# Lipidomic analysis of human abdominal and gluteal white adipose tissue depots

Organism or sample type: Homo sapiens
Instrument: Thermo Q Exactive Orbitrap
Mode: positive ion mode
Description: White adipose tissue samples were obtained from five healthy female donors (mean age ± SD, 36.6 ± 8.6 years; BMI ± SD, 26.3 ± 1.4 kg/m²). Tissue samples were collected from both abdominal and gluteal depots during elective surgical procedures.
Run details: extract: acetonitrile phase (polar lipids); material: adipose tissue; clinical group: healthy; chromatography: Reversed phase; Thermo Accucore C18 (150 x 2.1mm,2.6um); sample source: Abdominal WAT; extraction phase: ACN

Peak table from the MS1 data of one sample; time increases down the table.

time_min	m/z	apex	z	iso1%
22.50	935.8064	1.0e5	-	-
22.50	870.7624	7.0e4	-	-
22.50	619.3532	6.3e4	-	-
22.50	531.4092	6.0e4	-	-
22.50	373.2957	6.0e4	-	-
22.50	333.3350	4.7e4	-	-
22.50	479.1073	4.7e4	-	-
22.55	930.8502	1.2e5	1	67
22.55	665.4618	6.1e4	-	-
22.55	335.2212	5.8e4	-	-
22.55	421.8893	5.3e4	-	-
22.55	615.5800	4.9e4	-	-
22.55	342.2643	4.8e4	-	-
22.59	464.8954	7.2e4	-	-
22.59	415.1065	5.6e4	-	-
22.59	478.1793	5.5e4	-	-
22.59	372.1670	5.5e4	-	-
22.59	481.2853	4.9e4	-	-
22.68	642.5333	5.6e4	-	-
22.73	429.8443	6.7e4	-	-
22.73	286.9079	4.5e4	-	-
22.77	925.7626	1.0e5	-	-
22.77	497.8320	5.4e4	-	-
22.77	418.3494	5.1e4	-	-
22.81	358.3685	5.4e4	-	-
22.81	341.2690	5.2e4	-	-
22.86	363.1721	4.8e4	-	-
22.86	372.1365	4.5e4	-	-
22.90	852.7317	5.9e4	-	-
22.90	565.8198	5.5e4	-	-
22.90	341.0943	5.2e4	-	-
22.90	274.8818	4.9e4	-	-
22.95	774.2754	5.5e4	-	-
22.95	336.2388	4.4e4	-	-
22.99	899.7474	9.2e4	-	-
22.99	964.7857	5.1e4	-	-
22.99	263.0821	5.0e4	-	-
23.04	894.8103	6.5e4	-	-
23.04	582.8636	5.2e4	-	-
23.04	329.1600	4.6e4	-	-
23.08	541.4518	6.7e4	-	-
23.08	270.3161	5.4e4	-	-
23.08	886.7715	4.9e4	-	-
23.12	411.1198	7.4e4	-	-
23.12	863.7539	5.8e4	-	-
23.17	688.5226	5.5e4	-	-
23.21	566.5715	5.9e4	-	-
23.26	857.7583	2.1e5	1	59
23.26	853.8057	1.7e5	-	-
23.26	687.2033	7.6e4	-	-
23.26	528.9134	5.4e4	-	-
23.26	465.3623	4.8e4	-	-
23.30	372.1366	5.2e4	-	-
23.30	426.2189	5.1e4	-	-
23.35	342.2640	5.5e4	-	-
23.35	255.9785	4.6e4	-	-
23.39	549.4886	5.1e4	-	-
23.44	638.3103	6.0e4	-	-
23.44	845.8011	6.0e4	-	-
23.44	252.2042	4.7e4	-	-
23.44	352.9847	4.5e4	-	-
23.48	561.1108	7.0e4	-	-
23.48	544.4243	5.3e4	-	-
23.48	614.5733	5.1e4	-	-
23.48	372.1670	4.5e4	-	-
23.53	326.2331	5.4e4	-	-
23.53	408.9188	5.2e4	-	-
23.53	659.5154	5.1e4	-	-
23.57	450.3587	5.0e4	-	-
23.57	286.9078	4.9e4	-	-
23.62	333.3351	5.2e4	-	-
23.62	356.3893	5.1e4	-	-
23.62	710.6305	5.0e4	-	-
23.66	699.5975	6.0e4	-	-
23.66	328.2570	5.8e4	-	-
23.66	329.3613	4.8e4	-	-
23.70	635.8809	6.0e4	-	-
23.75	542.9292	5.1e4	-	-
23.79	623.3051	6.4e4	-	-
23.79	383.3163	5.6e4	-	-
23.79	774.2750	5.6e4	-	-
23.79	402.3585	5.0e4	-	-
23.79	537.1674	5.0e4	-	-
23.84	687.2029	5.5e4	-	-
23.84	379.2530	4.9e4	-	-
23.88	729.5205	5.7e4	-	-
23.93	538.8007	6.4e4	-	-
23.93	481.2850	5.2e4	-	-
23.93	263.0821	4.7e4	-	-
23.97	911.8056	1.1e5	-	-
23.97	665.4617	5.9e4	-	-
24.01	906.8501	1.4e5	1	62
24.01	585.5296	6.3e4	-	-
24.01	855.7427	5.2e4	-	-
24.06	415.1067	5.5e4	-	-
24.06	450.8966	5.2e4	-	-
24.06	396.9077	5.2e4	-	-
24.06	267.2323	5.1e4	-	-
24.06	479.1073	5.0e4	-	-
24.10	794.7243	5.8e4	-	-
24.10	846.4861	5.4e4	-	-
24.10	272.2226	4.9e4	-	-
24.15	696.5789	6.4e4	-	-
24.15	633.8073	6.1e4	-	-
24.15	863.7541	5.6e4	-	-
24.15	504.3211	5.2e4	-	-
24.19	369.2641	5.7e4	-	-
24.24	894.8107	6.3e4	-	-
24.24	532.3857	4.6e4	2	98
24.28	880.8317	9.3e4	-	-
24.28	845.8014	6.9e4	-	-
24.28	432.9193	6.0e4	-	-
24.28	566.5714	5.1e4	-	-
24.28	724.6100	4.7e4	-	-
24.32	593.5993	5.4e4	-	-
24.37	446.3485	6.8e4	-	-
24.37	761.2213	4.8e4	-	-
24.37	548.3477	4.5e4	-	-
24.41	436.8585	5.4e4	-	-
24.41	313.0978	5.3e4	-	-
24.41	833.2425	4.5e4	-	-
24.55	362.2909	6.1e4	-	-
24.55	281.2117	6.0e4	-	-
24.55	402.3585	5.8e4	-	-
24.55	426.2190	5.8e4	-	-
24.55	267.2323	5.5e4	-	-
24.55	450.3585	5.0e4	-	-
24.55	638.3101	4.8e4	-	-
24.59	481.2849	5.5e4	-	-
24.59	537.1675	5.3e4	-	-
24.59	272.2225	4.9e4	-	-
24.59	627.2380	4.9e4	-	-
24.63	643.8360	6.1e4	-	-
24.63	476.3309	5.7e4	-	-
24.63	523.4727	4.8e4	-	-
24.63	342.2642	4.6e4	-	-
24.68	557.8644	5.8e4	-	-
24.68	542.9287	5.2e4	-	-
24.68	556.9441	4.9e4	-	-
24.72	336.2386	5.6e4	-	-
24.72	416.3744	5.5e4	-	-
24.77	565.8198	7.7e4	-	-
24.77	674.7755	5.8e4	-	-
24.86	532.3855	4.6e4	-	-
24.94	762.8211	7.8e4	-	-
24.94	303.1584	5.7e4	-	-
24.94	341.0942	4.9e4	-	-
24.94	392.9372	4.5e4	-	-
24.94	326.3424	4.4e4	-	-
24.99	329.3613	4.5e4	-	-
25.03	531.4093	6.1e4	-	-
25.03	286.9077	5.0e4	-	-
25.03	263.0820	4.9e4	-	-
25.08	356.3892	5.9e4	-	-
25.08	582.8641	5.3e4	-	-
25.08	363.1722	5.2e4	-	-
25.17	504.3212	5.6e4	-	-
25.17	326.2329	5.3e4	-	-
25.17	436.8590	4.6e4	-	-
25.21	855.8301	6.5e4	-	-
25.21	542.9289	5.7e4	-	-
25.25	638.5733	6.9e4	-	-
25.25	288.9558	5.5e4	-	-
25.25	260.9494	4.5e4	-	-
25.30	774.2754	5.2e4	-	-
25.30	552.5077	4.7e4	-	-
25.34	642.5335	5.1e4	-	-
25.39	368.8836	5.5e4	-	-
25.43	896.7978	8.8e4	-	-
25.43	481.2849	6.2e4	-	-
25.43	392.9376	5.4e4	-	-
25.43	549.4884	4.9e4	-	-
25.43	518.4064	4.7e4	-	-
25.47	770.8524	2.3e5	-	-
25.47	688.5224	5.6e4	-	-
25.52	906.8278	9.1e4	-	-
25.52	724.6097	6.1e4	-	-
25.52	333.3350	5.9e4	-	-
25.61	702.8650	3.6e5	-	-
25.61	426.2189	5.8e4	-	-
25.65	294.2410	6.6e4	-	-
25.65	886.7685	5.7e4	-	-
25.65	270.3160	5.4e4	-	-
25.65	830.8085	5.3e4	-	-
25.65	305.1731	5.2e4	-	-
25.65	362.2909	5.1e4	-	-
25.65	341.0942	4.9e4	-	-
25.65	252.2041	4.7e4	-	-
25.70	427.2462	6.9e4	-	-
25.70	846.4856	5.6e4	-	-
25.70	852.7309	5.6e4	-	-
25.70	369.4293	4.9e4	-	-
25.74	460.9253	8.6e4	-	-
25.74	432.9193	5.7e4	-	-
25.74	767.7855	5.4e4	-	-
25.74	615.5796	5.1e4	-	-
25.78	567.8934	8.2e4	-	-
25.78	964.7856	6.2e4	-	-
25.78	464.9125	5.5e4	-	-
25.78	341.2690	5.0e4	-	-
25.78	500.3957	4.6e4	-	-
25.83	777.8140	9.4e4	-	-
25.83	296.2308	6.5e4	-	-
25.83	643.8359	6.3e4	-	-
25.83	261.1490	4.8e4	-	-
25.87	838.8396	1.6e5	-	-
25.87	457.2751	5.0e4	-	-
25.87	518.4067	4.8e4	-	-
25.87	532.3858	4.8e4	-	-
25.87	542.9290	4.6e4	-	-
25.92	509.3887	5.4e4	-	-
25.96	406.9536	6.7e4	-	-
25.96	402.3584	5.9e4	-	-
26.01	450.3587	6.9e4	-	-
26.01	418.3494	5.3e4	-	-
26.01	724.6099	5.0e4	-	-
26.05	888.7666	6.9e4	-	-
26.05	974.8143	5.7e4	-	-
26.05	406.2808	5.2e4	-	-
26.09	303.1584	6.2e4	-	-
26.09	326.2331	5.3e4	-	-
26.14	635.8807	6.7e4	-	-
26.14	894.8104	5.9e4	-	-
26.14	876.7358	5.3e4	-	-
26.18	489.8770	6.8e4	-	-
26.18	356.3892	5.4e4	-	-
26.18	328.2568	5.1e4	-	-
26.23	325.2377	6.5e4	-	-
26.27	304.2489	6.0e4	-	-
26.32	446.3483	7.2e4	-	-
26.32	774.2752	4.7e4	-	-
26.36	363.1722	6.1e4	-	-
26.36	457.2753	5.4e4	-	-
26.36	544.4238	4.8e4	-	-
26.40	601.4722	5.5e4	-	-
26.40	767.7846	5.3e4	-	-
26.40	542.9290	5.2e4	-	-
26.49	627.2374	6.1e4	-	-
26.49	408.9180	6.0e4	-	-
26.49	369.2642	5.8e4	-	-
26.49	481.2851	5.4e4	-	-
26.49	271.1159	5.2e4	-	-
26.49	369.4293	4.3e4	-	-
26.54	832.2422	7.5e4	-	-
26.54	894.8102	6.2e4	-	-
26.54	351.2530	5.2e4	-	-
26.58	260.9494	5.6e4	-	-
26.58	461.3656	5.5e4	-	-
26.58	633.8072	5.2e4	-	-
26.63	614.5734	6.3e4	-	-
26.63	518.4070	5.0e4	-	-
26.67	863.7540	5.6e4	-	-
26.67	436.8589	4.5e4	-	-
26.71	774.2746	6.1e4	-	-
26.76	464.3750	6.9e4	-	-
26.76	270.3161	5.7e4	-	-
26.80	613.1837	5.8e4	-	-
26.80	476.3311	5.2e4	-	-
26.80	556.9446	5.1e4	-	-
26.80	317.3055	4.9e4	-	-
26.85	794.7245	7.4e4	-	-
26.85	269.1375	5.3e4	-	-
26.89	267.2324	6.6e4	-	-
26.94	371.8854	6.3e4	-	-
26.94	761.2221	5.8e4	-	-
26.94	310.2392	5.2e4	-	-
26.98	269.2481	1.1e5	-	-
26.98	550.2189	9.3e4	-	-
26.98	280.2357	6.8e4	-	-
27.02	282.2797	8.3e4	-	-
27.02	275.2010	5.7e4	-	-
27.02	303.2900	5.6e4	-	-
27.07	252.1892	1.2e5	-	-
27.07	648.4637	8.4e4	-	-
27.07	475.4157	7.0e4	-	-
27.07	699.5972	6.6e4	-	-
27.07	415.1066	6.5e4	-	-
27.07	336.2387	5.8e4	-	-
27.11	314.1473	2.3e5	-	-
27.11	313.0977	1.1e5	-	-
27.11	701.2559	6.5e4	-	-
27.11	549.4888	6.5e4	-	-
27.11	391.3418	5.9e4	-	-
27.11	328.2570	5.9e4	-	-
27.11	461.3655	4.7e4	-	-
27.11	480.3695	4.7e4	-	-
27.16	448.3513	7.8e4	-	-
27.16	409.3731	5.6e4	-	-
27.16	356.3892	5.5e4	-	-
27.20	401.2183	1.4e5	-	-
27.20	659.5146	7.1e4	-	-
27.20	879.8212	6.7e4	-	-
27.20	566.5717	6.4e4	-	-
27.20	684.6135	6.0e4	-	-
27.20	281.8433	5.9e4	-	-
27.20	299.1476	5.1e4	-	-
27.20	460.7841	5.1e4	-	-
27.24	326.3424	5.9e4	-	-
27.29	637.3064	1.9e5	-	-
27.29	420.3197	1.7e5	-	-
27.29	419.8152	6.5e4	-	-
27.29	687.4431	5.1e4	-	-
27.33	549.5085	2.6e5	-	-
27.33	359.8594	9.5e4	-	-
27.33	459.3031	9.4e4	-	-
27.33	475.3107	8.7e4	-	-
27.33	670.5633	8.1e4	-	-
27.33	675.4161	6.5e4	-	-
27.38	665.4618	8.1e4	-	-
27.38	902.8187	5.9e4	-	-
27.38	485.8064	5.9e4	-	-
27.38	642.5331	5.2e4	-	-
27.42	266.8501	6.8e4	-	-
27.42	333.3351	5.6e4	-	-
27.42	338.3424	5.6e4	-	-
27.42	454.8664	5.2e4	-	-
27.47	252.9977	2.0e5	-	-
27.47	293.1965	1.4e5	-	-
27.47	433.3322	1.4e5	-	-
27.47	638.3101	7.8e4	-	-
27.47	304.2489	5.5e4	-	-
27.51	270.2797	1.6e5	-	-
27.51	274.8818	9.6e4	-	-
27.51	291.8720	8.2e4	-	-
27.51	334.8374	6.7e4	-	-
27.51	270.3161	5.8e4	-	-
27.51	293.8690	5.7e4	-	-
27.51	532.3854	5.1e4	-	-
27.55	422.3272	1.5e5	-	-
27.55	427.8474	1.4e5	-	-
27.55	253.1804	1.2e5	-	-
27.55	450.3588	9.1e4	-	-
27.55	537.1676	7.3e4	-	-
27.55	332.8404	6.7e4	-	-
27.55	392.7961	6.4e4	-	-
27.55	426.2188	6.2e4	-	-
27.55	329.1601	6.1e4	-	-
27.55	341.2689	5.6e4	-	-
27.60	255.2324	1.7e5	-	-
27.60	411.1729	1.5e5	-	-
27.60	256.8213	6.6e4	-	-
27.60	585.4773	5.6e4	-	-
27.64	419.2478	2.5e5	-	-
27.64	383.3163	7.5e4	-	-
27.64	585.5298	5.4e4	-	-
27.69	336.3113	1.1e5	-	-
27.69	311.1272	7.3e4	-	-
27.69	311.2950	6.0e4	-	-
27.69	306.2432	5.9e4	-	-
27.69	523.4732	5.9e4	-	-
27.73	836.7347	1.3e5	-	-
27.73	388.3430	1.2e5	-	-
27.73	371.8853	8.2e4	-	-
27.73	846.4861	7.8e4	-	-
27.73	276.8789	7.6e4	-	-
27.73	363.1722	7.5e4	-	-
27.78	592.5423	9.4e4	-	-
27.78	285.2986	9.2e4	-	-
27.78	263.0820	8.6e4	-	-
27.78	303.2900	6.6e4	-	-
27.78	627.2372	6.1e4	-	-
27.78	305.1732	4.6e4	-	-
27.82	331.0027	4.0e5	-	-
27.82	402.8252	1.6e5	-	-
27.82	328.0120	1.5e5	-	-
27.82	556.9443	6.8e4	-	-
27.82	361.8565	6.8e4	-	-
27.82	601.4719	6.5e4	-	-
27.82	518.3705	5.8e4	-	-
27.82	329.3612	5.5e4	-	-
27.86	256.2640	1.6e5	-	-
27.86	614.5735	7.5e4	-	-
27.86	724.6103	5.7e4	-	-
27.86	298.2023	5.2e4	-	-
27.91	284.9618	3.0e5	-	-
27.91	400.8283	1.6e5	-	-
27.91	287.2222	1.1e5	-	-
27.91	742.7635	5.6e4	-	-
27.91	404.8225	5.4e4	-	-
27.91	833.2424	5.1e4	-	-
28.00	257.1905	1.3e5	-	-
28.00	326.2331	6.7e4	-	-
28.04	356.3892	6.5e4	-	-
28.04	845.8013	4.8e4	-	-
28.08	280.1630	2.5e5	-	-
28.08	273.2623	1.2e5	-	-
28.08	894.8107	6.8e4	-	-
28.08	593.5993	6.8e4	-	-
28.08	852.7316	6.4e4	-	-
28.08	855.7426	5.8e4	-	-
28.08	402.3584	5.7e4	-	-
28.13	301.9008	9.5e4	-	-
28.13	839.7534	8.7e4	-	-
28.13	271.1541	4.4e4	-	-
28.17	325.2929	6.3e4	-	-
28.17	417.8183	5.9e4	-	-
28.17	253.1438	5.3e4	-	-
28.22	495.8350	1.2e5	-	-
28.22	263.2375	1.1e5	-	-
28.22	687.2029	7.7e4	-	-
